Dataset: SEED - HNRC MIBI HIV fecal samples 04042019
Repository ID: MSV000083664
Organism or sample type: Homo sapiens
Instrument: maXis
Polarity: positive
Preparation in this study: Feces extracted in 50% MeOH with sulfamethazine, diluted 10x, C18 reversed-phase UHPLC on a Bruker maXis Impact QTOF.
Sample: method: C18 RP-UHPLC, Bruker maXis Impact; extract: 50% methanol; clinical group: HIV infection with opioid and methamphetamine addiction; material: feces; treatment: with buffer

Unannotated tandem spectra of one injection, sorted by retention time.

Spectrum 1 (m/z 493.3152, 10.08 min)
strong (>30%): 493.3130
medium (5-30%): 187.0360
weak (<5%): 318.7879 453.3327 454.3344 490.3415 491.3317

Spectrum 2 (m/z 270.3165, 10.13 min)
strong (>30%): 186.2213 270.3141

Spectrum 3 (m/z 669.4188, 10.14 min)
strong (>30%): 666.6196 667.6190 669.4189
medium (5-30%): 414.3008
weak (<5%): 201.1636 215.1784 339.2666 382.3470 383.3483 667.5289

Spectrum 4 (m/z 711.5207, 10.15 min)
strong (>30%): 711.5211
weak (<5%): 159.1165 233.1952 269.2472 413.2056 414.2979 420.2552 454.2968 455.3012 625.4163 635.5052 692.5267 708.1732 709.1659

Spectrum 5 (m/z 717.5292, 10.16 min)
strong (>30%): 717.5284
medium (5-30%): 414.3009 714.4468 715.4562
weak (<5%): 191.1408 228.1824 321.2557 332.2207 339.2696 355.0705 415.3052 713.4542 713.5323 714.5255

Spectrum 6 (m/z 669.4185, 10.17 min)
strong (>30%): 666.6194 667.6227 669.4188
medium (5-30%): 158.0814 201.1647 215.1800 339.2686 382.3456 414.3012
weak (<5%): 147.1183 269.2457 321.2560 415.3043

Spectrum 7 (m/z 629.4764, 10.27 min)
strong (>30%): 626.3965 629.4742
medium (5-30%): 309.2586 585.5364 627.4131 627.9294
weak (<5%): 215.1802 223.0664 245.1626 337.2502 355.0695 355.2646 357.2842 626.4819

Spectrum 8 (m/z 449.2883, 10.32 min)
strong (>30%): 446.3432 449.2872
medium (5-30%): 187.0345 447.3503
weak (<5%): 199.0936 337.1562 447.2989

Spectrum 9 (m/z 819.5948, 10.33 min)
strong (>30%): 819.5964
weak (<5%): 277.2189 283.2652 284.2678 651.4897 677.5137 678.5131 699.4973 700.4963 758.5341 759.5395 815.5932 816.6061 817.6047

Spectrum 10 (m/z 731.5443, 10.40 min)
strong (>30%): 731.5443
weak (<5%): 419.2528 420.2581 675.4918 677.5122 699.4923 700.4894 728.5447

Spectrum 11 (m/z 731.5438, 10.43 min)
strong (>30%): 731.5452
weak (<5%): 284.2722 419.2541 420.2583 493.3130 675.4920 676.5013 699.4879 700.5044 728.5529 729.5667

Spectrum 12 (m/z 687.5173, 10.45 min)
strong (>30%): 687.5171
weak (<5%): 283.2665 627.4482 684.5244 685.4402

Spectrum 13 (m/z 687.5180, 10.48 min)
strong (>30%): 687.5181
weak (<5%): 449.2894 684.5285 685.5493

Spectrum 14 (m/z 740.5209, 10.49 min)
strong (>30%): 740.5204
medium (5-30%): 419.2535 460.2809 461.2834 701.5031
weak (<5%): 80.9467 420.2560 679.5270 699.4920 700.4982 702.5128 703.5150 737.5503 738.5538

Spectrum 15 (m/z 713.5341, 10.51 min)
strong (>30%): 713.5332
weak (<5%): 80.9466 310.2802 337.2540 355.2659 419.2517 430.2887 652.4951 673.4807 674.4835 675.4894 676.4868 710.5479 711.5405

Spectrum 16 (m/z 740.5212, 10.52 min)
strong (>30%): 419.2538 738.5669 740.5208
medium (5-30%): 420.2565 436.2805 460.2819 675.4923 679.5272 699.4898 701.5048 702.5101 703.5162 720.5642 737.5590

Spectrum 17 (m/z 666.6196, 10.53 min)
strong (>30%): 666.6194
weak (<5%): 121.0667 133.0851 199.1483 277.2163 283.2617 309.2788 382.3556 605.4585 606.5112 663.5514 664.4658 664.5341 664.5966

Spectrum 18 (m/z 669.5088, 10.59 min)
strong (>30%): 669.5074
medium (5-30%): 666.6199 667.6236
weak (<5%): 382.3462 397.2697 606.5445 666.5258

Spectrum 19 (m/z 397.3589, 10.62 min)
strong (>30%): 187.1227 397.3574
medium (5-30%): 188.1260 383.3354
weak (<5%): 174.1159 186.1142 200.1334 382.3331

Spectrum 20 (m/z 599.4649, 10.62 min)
strong (>30%): 599.4645
weak (<5%): 199.1496 309.2628 310.2578 337.2549 355.2678 361.2374 373.2746 596.4692 597.5044

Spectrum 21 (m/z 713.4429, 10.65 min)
strong (>30%): 713.4443
weak (<5%): 80.9490 435.2890 675.4918 676.4894 687.4759 710.1678 711.5504

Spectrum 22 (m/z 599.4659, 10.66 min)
strong (>30%): 599.4655
medium (5-30%): 309.2582 597.5060
weak (<5%): 90.9768 286.1462 355.2574 361.2386 596.5838

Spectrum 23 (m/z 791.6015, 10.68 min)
strong (>30%): 791.6007
weak (<5%): 187.0366 188.0385 537.3422 538.3414 624.5375 626.4772 675.4848 713.4447 733.5377 744.5067 787.6345 788.6054 789.5951

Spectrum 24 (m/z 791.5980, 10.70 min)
strong (>30%): 791.6027
medium (5-30%): 187.0355 788.5987
weak (<5%): 188.0408 355.0700 537.3427 675.5103 713.4532 733.5358 789.6013

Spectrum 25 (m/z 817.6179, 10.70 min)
strong (>30%): 817.6166
weak (<5%): 80.9472 701.5167 760.5417 761.5543 813.5723

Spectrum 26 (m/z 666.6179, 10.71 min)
strong (>30%): 666.6188
medium (5-30%): 663.9551 664.4413 664.5944
weak (<5%): 611.5078 629.4560 663.4732 663.5836

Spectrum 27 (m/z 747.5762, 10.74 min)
strong (>30%): 747.5748
weak (<5%): 493.3135 494.3261 669.4240 676.4952 701.5076 702.5060 745.5496

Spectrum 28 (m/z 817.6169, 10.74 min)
strong (>30%): 817.6159
medium (5-30%): 760.5445
weak (<5%): 82.9440 190.9010 653.5286 701.5105 761.5508 762.5501 770.5097 814.5517 815.5948

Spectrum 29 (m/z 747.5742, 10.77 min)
strong (>30%): 701.5095 702.5121 747.5767
medium (5-30%): 676.4955 703.5109
weak (<5%): 327.2295 417.2368 419.2609 463.3420 677.4885 692.5847 704.5393 744.4827 745.5652

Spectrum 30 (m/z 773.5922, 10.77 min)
strong (>30%): 773.5916
weak (<5%): 327.2249 371.1145 419.2495 493.3168 494.3155 675.4970 676.4957 702.5012 735.4573 736.4486 770.5074 771.5168 771.5829

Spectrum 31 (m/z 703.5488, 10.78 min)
strong (>30%): 703.5481
medium (5-30%): 417.2392 449.2846 701.5090
weak (<5%): 327.2243 355.0702 418.2419 419.2527 420.2570 450.2943

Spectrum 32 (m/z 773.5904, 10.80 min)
strong (>30%): 773.5908
medium (5-30%): 702.5130 703.5181
weak (<5%): 82.9447 355.0716 419.2552 493.3109 675.4940 701.5195 713.4207 734.4459 735.4440 770.5206 771.6039

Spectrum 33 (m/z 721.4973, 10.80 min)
strong (>30%): 675.4922 676.4987
medium (5-30%): 419.2552 677.4998 719.5635
weak (<5%): 415.3058 420.2621 719.6408

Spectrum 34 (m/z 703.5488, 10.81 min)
strong (>30%): 701.5099 703.5475
medium (5-30%): 419.2528 449.2843
weak (<5%): 417.2353 420.2587 450.2932

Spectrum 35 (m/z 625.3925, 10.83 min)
strong (>30%): 622.0285 625.3922
medium (5-30%): 477.9870 540.0059 623.0307
weak (<5%): 455.9864 475.9908 541.0110 558.0204

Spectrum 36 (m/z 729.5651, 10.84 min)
strong (>30%): 729.5639
medium (5-30%): 675.4879 685.4380 686.4407
weak (<5%): 419.2494 449.2870 450.2802 676.4979 687.4398 727.5178

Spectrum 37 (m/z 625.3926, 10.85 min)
strong (>30%): 622.0290 625.3926
medium (5-30%): 540.0040 623.0303
weak (<5%): 393.9720 413.9753 475.9952 477.9884 541.0071 558.0131

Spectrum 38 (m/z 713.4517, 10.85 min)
strong (>30%): 713.4450
medium (5-30%): 80.9482 414.3023 653.5112 675.4980 676.4969
weak (<5%): 201.1644 321.2494 339.2707 359.0224 419.2534 654.5179 677.5040 711.4554

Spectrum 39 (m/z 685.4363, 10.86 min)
strong (>30%): 685.4368
weak (<5%): 685.5353

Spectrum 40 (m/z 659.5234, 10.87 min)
strong (>30%): 659.5212
medium (5-30%): 405.2601 495.2658 551.3320 607.3894
weak (<5%): 325.2157 357.2801 383.1456 406.2643 439.2057 496.2725 552.3332 608.3851 657.5197

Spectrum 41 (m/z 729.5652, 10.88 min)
strong (>30%): 685.4357 686.4391
medium (5-30%): 687.4435 729.5655

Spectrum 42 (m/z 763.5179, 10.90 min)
strong (>30%): 101.0702 701.5094 760.5785
medium (5-30%): 679.5300 702.5161 703.5121 759.5681 761.4575 761.5862
weak (<5%): 102.0710 419.2601 637.5168 706.4814 706.6365

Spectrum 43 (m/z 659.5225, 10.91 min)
strong (>30%): 495.2671 659.5222
medium (5-30%): 357.2827 405.2600 439.2064 496.2701 551.3289 607.3877
weak (<5%): 406.2711 440.2059 552.3307

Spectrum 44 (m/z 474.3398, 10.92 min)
strong (>30%): 474.3403
medium (5-30%): 208.0425 209.0489
weak (<5%): 80.9474 210.0527 471.3484 472.3339

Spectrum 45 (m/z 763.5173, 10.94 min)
strong (>30%): 101.0701 419.2574 760.5852 761.5878
medium (5-30%): 420.2597 637.5146 681.5499 701.5103 702.5050 703.5251 704.5311 760.4719 761.4848
weak (<5%): 421.2603

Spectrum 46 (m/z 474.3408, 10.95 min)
strong (>30%): 474.3409
medium (5-30%): 208.0425 209.0499
weak (<5%): 210.0474 211.0443

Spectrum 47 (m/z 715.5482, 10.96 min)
strong (>30%): 713.4447 715.5506
weak (<5%): 460.2769

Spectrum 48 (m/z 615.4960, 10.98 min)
strong (>30%): 615.4973
medium (5-30%): 361.2382
weak (<5%): 362.2365 503.3738 612.5353 613.5129 613.5685

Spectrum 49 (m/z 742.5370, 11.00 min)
strong (>30%): 742.5364
medium (5-30%): 460.2813 461.2847
weak (<5%): 419.2529 420.2550 458.2588 462.2858 681.5409 703.5342 740.5012

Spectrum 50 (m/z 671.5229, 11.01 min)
strong (>30%): 669.4192 671.5230
medium (5-30%): 323.2731 341.2832 416.3182
weak (<5%): 149.1340 177.1266 342.2860 417.3163

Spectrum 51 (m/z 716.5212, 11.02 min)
strong (>30%): 713.4458 716.5209
medium (5-30%): 460.2812 461.2868 714.4517
weak (<5%): 637.5257 713.5741

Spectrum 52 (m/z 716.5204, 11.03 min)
strong (>30%): 713.4462 716.5194
medium (5-30%): 460.2812 461.2863 714.4480

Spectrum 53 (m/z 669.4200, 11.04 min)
strong (>30%): 669.4183
medium (5-30%): 323.2728 341.2845 416.3180 417.3202 666.6172 667.6238
weak (<5%): 158.0811 177.1259 203.1777 217.1948 324.2761 541.4211 667.5548

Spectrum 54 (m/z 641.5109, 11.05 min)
strong (>30%): 641.5131
medium (5-30%): 361.2364
weak (<5%): 135.1218 362.2455 639.5247

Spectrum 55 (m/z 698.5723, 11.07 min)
strong (>30%): 323.2728 341.2849 416.3150 417.3203
medium (5-30%): 135.1180 177.1275 187.1494 191.1411 241.1968 280.1880 306.2039 324.2768 342.2885 418.3253

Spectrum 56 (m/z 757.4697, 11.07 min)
strong (>30%): 757.4717
medium (5-30%): 701.5143
weak (<5%): 135.1216 472.2415 541.4263 641.5065 642.5228

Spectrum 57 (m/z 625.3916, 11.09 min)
strong (>30%): 622.0283 625.3927
medium (5-30%): 477.9904 540.0069 623.0317
weak (<5%): 287.1971 393.9684 475.9945 541.0134 558.0182

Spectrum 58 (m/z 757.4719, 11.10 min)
strong (>30%): 757.4713
weak (<5%): 472.2312 689.5085 701.5049 755.5082

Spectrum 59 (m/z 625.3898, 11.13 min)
strong (>30%): 622.0295 625.3926
medium (5-30%): 540.0085 623.0326
weak (<5%): 475.9973 477.9902 558.0154

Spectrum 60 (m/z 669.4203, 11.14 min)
strong (>30%): 669.4190
medium (5-30%): 666.6133
weak (<5%): 323.2704 341.2865 382.3530 417.3172 615.4941 666.9387 667.5695 667.6171
